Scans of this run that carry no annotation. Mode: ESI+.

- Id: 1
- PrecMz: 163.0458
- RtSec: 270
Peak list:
80.9456:10;
84.9602:5;
98.9560:3;
105.0338:10;
116.9663:18;
122.0194:7;
138.0342:7;
139.9821:29;
140.0297:100;
163.0457:52

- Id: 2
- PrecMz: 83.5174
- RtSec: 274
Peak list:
51.7745:25;
52.4820:20;
56.0501:100;
74.7172:24

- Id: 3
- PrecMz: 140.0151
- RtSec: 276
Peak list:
56.0503:1;
56.9655:25;
57.9355:2;
74.0970:100;
94.0655:1;
114.0891:9;
116.9653:3;
116.9722:9;
122.0602:2

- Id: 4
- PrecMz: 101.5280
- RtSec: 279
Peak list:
56.9655:100;
59.0610:2;
61.0078:1;
70.0131:18;
79.0183:54;
88.0235:17;
97.9917:1

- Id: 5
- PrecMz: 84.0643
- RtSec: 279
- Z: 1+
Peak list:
56.0502:100

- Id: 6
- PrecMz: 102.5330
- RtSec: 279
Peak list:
56.9655:100;
70.0132:11;
79.0183:40;
88.0235:23

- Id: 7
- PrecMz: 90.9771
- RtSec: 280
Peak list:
56.9655:100;
73.0847:8;
79.0183:7;
88.0048:4;
88.0235:18

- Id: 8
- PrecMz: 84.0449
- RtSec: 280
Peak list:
56.0502:22;
84.0448:100

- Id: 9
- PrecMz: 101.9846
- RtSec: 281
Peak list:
56.9655:100;
70.0132:11;
79.0184:46;
88.0235:24

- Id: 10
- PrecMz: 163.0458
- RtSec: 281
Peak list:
56.9654:1;
71.8788:1;
76.9284:1;
78.9975:1;
80.9456:10;
84.9601:4;
98.9561:3;
105.0338:4;
116.9663:17;
122.0191:8;
138.0342:7;
139.9820:28;
140.0297:100;
163.0457:66

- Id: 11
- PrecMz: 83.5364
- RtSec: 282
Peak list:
53.6217:19;
56.0502:100;
57.7170:22;
58.1924:22;
71.7263:24

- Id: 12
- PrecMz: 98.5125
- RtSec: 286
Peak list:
56.9655:100

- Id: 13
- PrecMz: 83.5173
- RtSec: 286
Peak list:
56.0502:100

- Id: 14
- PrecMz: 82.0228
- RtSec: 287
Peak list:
51.3309:2;
56.8232:2;
56.9655:100;
58.5053:3;
67.5105:15;
70.2662:2;
72.1733:4;
76.5157:9;
79.0184:12

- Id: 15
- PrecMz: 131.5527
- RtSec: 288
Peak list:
60.9871:3;
69.0705:4;
78.9976:5;
80.9932:5;
86.0969:42;
97.0080:14;
99.0036:56;
104.0089:4;
120.0237:2;
122.0194:100

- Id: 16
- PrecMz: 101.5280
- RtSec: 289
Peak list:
56.9655:100;
59.0610:2;
61.0077:2;
70.0131:17;
79.0183:51;
88.0235:16;
97.9917:1

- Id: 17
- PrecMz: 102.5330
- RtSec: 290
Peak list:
56.9655:100;
70.0129:12;
79.0183:47;
88.0234:18;
91.0277:1

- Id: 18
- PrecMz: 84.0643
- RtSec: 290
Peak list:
56.0502:100;
67.0548:4

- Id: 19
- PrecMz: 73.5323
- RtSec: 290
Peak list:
56.0502:100;
57.0342:41

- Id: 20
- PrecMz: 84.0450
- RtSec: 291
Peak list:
50.0744:1;
56.0502:24;
77.9721:1;
84.0448:100

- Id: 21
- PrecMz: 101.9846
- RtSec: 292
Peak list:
56.9655:100;
70.0132:13;
79.0184:48;
88.0235:19

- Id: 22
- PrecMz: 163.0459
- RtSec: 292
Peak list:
80.9456:6;
84.9600:5;
98.9559:3;
105.0337:4;
116.9663:13;
122.0195:5;
138.0341:7;
139.9821:26;
140.0297:100;
163.0457:57

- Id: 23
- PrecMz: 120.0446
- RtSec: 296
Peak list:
56.0501:6;
57.9772:4;
59.0734:5;
102.0916:100;
120.0444:10

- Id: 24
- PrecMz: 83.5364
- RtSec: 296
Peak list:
56.0502:100;
58.7798:22;
72.1547:35

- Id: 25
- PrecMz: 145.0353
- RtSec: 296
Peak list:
60.9871:5;
62.9298:2;
78.9975:7;
80.9934:1;
84.9602:2;
97.0079:10;
99.0037:1;
104.0088:3;
120.0236:1;
121.9661:6;
122.0193:100;
140.0292:2;
145.0350:12

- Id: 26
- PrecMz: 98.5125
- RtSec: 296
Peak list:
56.9655:100;
57.0454:1;
70.0658:2

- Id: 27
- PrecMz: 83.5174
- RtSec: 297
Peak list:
56.0502:100;
73.0430:21;
77.0793:16

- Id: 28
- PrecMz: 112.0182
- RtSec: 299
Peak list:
56.9654:45;
56.9679:7;
61.0403:13;
68.0081:30;
70.9423:11;
73.0425:7;
77.0133:88;
84.0812:8;
86.0185:14;
88.0047:6;
89.0024:100;
98.0074:39;
107.8649:6;
112.0180:9

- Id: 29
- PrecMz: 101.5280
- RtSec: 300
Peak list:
56.9655:100;
59.0610:2;
61.0077:2;
70.0131:17;
79.0183:50;
88.0235:16;
97.9915:1

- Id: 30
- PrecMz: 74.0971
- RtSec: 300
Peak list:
56.0502:24;
57.0343:9;
57.0705:2;
74.0970:100

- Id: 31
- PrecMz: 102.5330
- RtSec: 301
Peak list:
56.9655:100;
68.0123:1;
70.0132:13;
79.0184:44;
88.0236:21;
97.0283:2

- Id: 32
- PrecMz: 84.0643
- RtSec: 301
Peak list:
56.0502:100;
65.0489:3

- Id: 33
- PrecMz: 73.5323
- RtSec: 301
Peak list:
50.1825:9;
56.0502:100;
57.0342:45;
71.3057:19

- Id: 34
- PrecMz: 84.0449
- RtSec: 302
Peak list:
56.0502:22;
84.0448:100

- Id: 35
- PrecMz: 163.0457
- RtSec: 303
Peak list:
80.9456:5;
84.9601:5;
98.9559:2;
105.0337:3;
116.9663:10;
122.0191:7;
138.0340:7;
139.9820:19;
140.0297:100;
163.0456:61

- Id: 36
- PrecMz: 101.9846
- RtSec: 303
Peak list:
56.9655:100;
61.0078:2;
70.0131:13;
79.0183:56;
88.0235:23;
97.0286:1

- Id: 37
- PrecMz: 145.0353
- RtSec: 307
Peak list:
60.9871:4;
62.9297:2;
78.9975:7;
84.9602:2;
97.0079:10;
99.0038:1;
104.0088:4;
120.0236:1;
121.9663:6;
122.0193:100;
140.0300:2;
145.0351:12

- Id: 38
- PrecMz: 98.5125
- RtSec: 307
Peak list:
56.9655:100

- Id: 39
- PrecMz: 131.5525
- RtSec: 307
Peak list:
60.9871:3;
69.0705:4;
78.9977:5;
80.9931:5;
86.0969:48;
97.0079:13;
99.0036:49;
104.0086:4;
120.0239:3;
122.0193:100

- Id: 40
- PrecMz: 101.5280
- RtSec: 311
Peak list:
56.9655:100;
59.0610:2;
61.0078:2;
70.0131:17;
79.0183:50;
88.0235:17;
97.9916:1

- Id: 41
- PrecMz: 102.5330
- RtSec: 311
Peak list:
56.9655:100;
70.0132:10;
79.0184:41;
88.0235:21

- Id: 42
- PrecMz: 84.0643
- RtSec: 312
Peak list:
56.0502:100;
67.0548:5

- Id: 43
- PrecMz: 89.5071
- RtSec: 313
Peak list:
61.0290:5;
72.0449:13;
72.0813:100

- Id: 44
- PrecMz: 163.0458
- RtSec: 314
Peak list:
76.9284:1;
80.9455:6;
84.9600:6;
98.9560:1;
105.0336:4;
116.9663:12;
122.0190:6;
138.0341:10;
139.9821:18;
140.0297:100;
163.0456:60

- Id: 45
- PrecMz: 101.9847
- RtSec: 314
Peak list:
56.9655:100;
70.0130:11;
79.0183:54;
88.0235:23;
97.0288:1

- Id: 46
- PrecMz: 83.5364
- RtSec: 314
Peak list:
50.4993:43;
56.0502:100;
60.8284:46

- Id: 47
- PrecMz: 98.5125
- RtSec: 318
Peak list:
56.9655:100;
70.9684:1

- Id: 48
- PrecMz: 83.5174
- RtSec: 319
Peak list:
56.0503:100;
72.1397:27

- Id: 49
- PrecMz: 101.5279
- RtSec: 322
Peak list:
56.9655:100;
59.0610:2;
61.0078:1;
70.0131:16;
79.0184:50;
88.0236:16;
97.9917:1

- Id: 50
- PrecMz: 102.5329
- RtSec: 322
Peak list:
55.0504:1;
56.9655:100;
70.0131:9;
79.0184:39;
88.0236:22

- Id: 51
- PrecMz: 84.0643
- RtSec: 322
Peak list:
56.0502:100;
67.0549:4

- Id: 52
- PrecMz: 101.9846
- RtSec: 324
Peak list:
56.9655:100;
61.0080:1;
70.0131:14;
71.8774:1;
79.0184:56;
88.0235:25

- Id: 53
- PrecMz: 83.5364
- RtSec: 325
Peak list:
56.0501:100;
56.4899:18;
66.0075:18;
71.5129:38;
72.1807:19;
81.7506:18

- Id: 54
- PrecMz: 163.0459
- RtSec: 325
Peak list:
80.9455:4;
84.9602:5;
105.0337:6;
116.9664:9;
122.0191:8;
122.0711:1;
138.0342:7;
139.9819:16;
140.0298:100;
163.0457:55

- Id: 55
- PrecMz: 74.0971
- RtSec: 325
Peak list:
56.0502:22;
56.2212:1;
57.0342:10;
57.0706:2;
60.0414:1;
74.0970:100

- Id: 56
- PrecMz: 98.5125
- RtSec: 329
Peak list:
56.9655:100;
57.0455:1;
70.0658:2

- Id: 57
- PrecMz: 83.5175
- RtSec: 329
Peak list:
55.0552:20;
56.0502:100;
70.9563:46

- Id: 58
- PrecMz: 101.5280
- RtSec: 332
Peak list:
56.9655:100;
59.0610:3;
61.0078:1;
70.0131:17;
79.0183:51;
88.0235:15;
97.9916:1

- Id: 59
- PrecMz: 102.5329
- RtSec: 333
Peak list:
56.9655:100;
70.0129:11;
79.0184:44;
88.0235:24

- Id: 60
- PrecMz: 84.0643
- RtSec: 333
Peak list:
50.0288:3;
56.0502:100;
70.0275:4;
74.9682:3

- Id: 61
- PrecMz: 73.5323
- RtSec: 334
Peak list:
56.0501:100;
57.0341:38;
58.5339:7;
64.6671:8;
68.1962:9

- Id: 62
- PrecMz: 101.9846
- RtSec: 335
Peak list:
56.9655:100;
70.0131:15;
79.0184:52;
88.0235:23

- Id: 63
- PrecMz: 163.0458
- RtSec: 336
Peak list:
76.9285:1;
80.9455:5;
84.9602:5;
98.9558:1;
105.0336:5;
116.9665:6;
122.0191:8;
122.0716:1;
138.0340:7;
139.9821:17;
140.0297:100;
163.0457:62

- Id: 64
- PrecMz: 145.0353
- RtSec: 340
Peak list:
60.9872:4;
62.9297:4;
78.9975:6;
84.9600:2;
97.0079:12;
103.9558:1;
104.0088:4;
120.0236:2;
121.9662:10;
122.0193:100;
140.0294:2;
145.0351:19

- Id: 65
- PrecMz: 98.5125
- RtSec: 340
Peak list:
56.0502:1;
56.9655:100;
70.0656:2

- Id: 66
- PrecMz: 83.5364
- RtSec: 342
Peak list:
56.0501:86;
68.6975:18;
70.0379:100

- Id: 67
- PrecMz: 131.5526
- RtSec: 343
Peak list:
60.9871:3;
69.0704:4;
78.9975:5;
80.9932:4;
86.0968:61;
97.0079:12;
99.0035:47;
104.0088:3;
120.0236:2;
122.0193:100

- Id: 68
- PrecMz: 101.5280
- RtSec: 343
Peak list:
56.9655:100;
59.0610:3;
61.0078:1;
70.0131:16;
79.0183:49;
88.0235:16;
97.9916:1

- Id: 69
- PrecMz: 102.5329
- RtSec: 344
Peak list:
56.9655:100;
68.0124:1;
70.0131:10;
73.0731:1;
79.0183:38;
88.0236:17;
97.9913:1

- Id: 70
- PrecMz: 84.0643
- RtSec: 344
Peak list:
56.0502:100;
67.0548:4;
68.9258:3

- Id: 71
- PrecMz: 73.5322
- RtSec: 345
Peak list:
51.0718:8;
55.8414:9;
56.0502:100;
57.0342:35;
64.2694:9;
71.9325:9

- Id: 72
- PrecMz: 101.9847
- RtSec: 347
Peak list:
56.9655:100;
70.0131:15;
79.0183:48;
88.0235:20

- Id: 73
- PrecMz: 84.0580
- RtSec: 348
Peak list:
56.0502:80;
67.0550:3;
74.9540:2;
84.0559:100

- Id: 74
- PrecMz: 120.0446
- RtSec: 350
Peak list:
50.9729:5;
102.0917:100;
120.0451:10

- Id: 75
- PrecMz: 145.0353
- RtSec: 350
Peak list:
60.9871:4;
62.9297:5;
78.9976:6;
84.9601:2;
97.0079:12;
99.0037:1;
103.9560:1;
104.0088:4;
120.0238:2;
121.9662:11;
122.0193:100;
140.0296:2;
145.0351:19

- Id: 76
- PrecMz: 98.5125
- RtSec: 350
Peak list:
56.9655:100;
57.0454:1;
70.0658:1

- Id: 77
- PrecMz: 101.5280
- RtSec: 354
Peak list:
56.9655:100;
59.0610:4;
61.0078:1;
70.0131:17;
79.0183:49;
88.0235:16;
97.9917:2

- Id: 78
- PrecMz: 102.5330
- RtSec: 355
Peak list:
56.9655:100;
70.0131:13;
79.0184:43;
88.0235:26

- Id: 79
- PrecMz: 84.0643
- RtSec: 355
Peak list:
56.0502:100;
69.0582:5

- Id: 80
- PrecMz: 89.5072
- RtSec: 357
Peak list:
61.0290:6;
71.8794:6;
72.0449:17;
72.0813:100

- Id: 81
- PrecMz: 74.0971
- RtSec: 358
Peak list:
56.0502:21;
57.0342:8;
57.0705:1;
71.4911:1;
74.0970:100

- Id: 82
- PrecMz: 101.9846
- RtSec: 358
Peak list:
56.9655:100;
70.0131:13;
79.0184:49;
88.0235:21

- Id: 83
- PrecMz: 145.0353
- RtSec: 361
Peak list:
60.9872:4;
62.9297:7;
78.9976:7;
80.9933:1;
84.9602:2;
97.0080:12;
99.0035:2;
103.9559:2;
104.0090:4;
120.0237:2;
121.9662:14;
122.0193:100;
140.0296:2;
145.0352:21

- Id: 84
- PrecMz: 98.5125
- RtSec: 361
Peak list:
56.9655:100;
57.0455:2;
70.0657:3

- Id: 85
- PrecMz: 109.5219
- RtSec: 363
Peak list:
69.0454:3;
72.9376:4;
77.9992:15;
86.0068:5;
87.0045:100;
90.9481:3;
96.0096:14;
98.0140:2

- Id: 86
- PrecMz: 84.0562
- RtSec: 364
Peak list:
56.0502:95;
69.0576:3;
84.0559:100

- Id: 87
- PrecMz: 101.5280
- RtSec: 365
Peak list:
56.9655:100;
59.0610:4;
61.0078:1;
70.0131:15;
79.0183:48;
88.0235:16;
97.9916:1

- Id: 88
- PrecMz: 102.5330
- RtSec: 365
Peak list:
56.9655:100;
61.0078:1;
68.0125:2;
70.0131:12;
71.0716:1;
75.0218:1;
75.9053:1;
79.0184:37;
88.0236:20;
90.0651:1

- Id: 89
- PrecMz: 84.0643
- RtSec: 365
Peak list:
56.0502:100;
64.0288:3

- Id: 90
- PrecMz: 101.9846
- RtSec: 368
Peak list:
56.9655:100;
70.0132:15;
79.0184:52;
88.0235:21

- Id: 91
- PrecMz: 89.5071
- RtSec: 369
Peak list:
61.0291:11;
72.0813:100;
77.9845:5

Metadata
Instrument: Q Exactive Plus
Run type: pooled QC
Method: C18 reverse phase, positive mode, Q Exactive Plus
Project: Universtiy of Oklahoma USA soils 2019
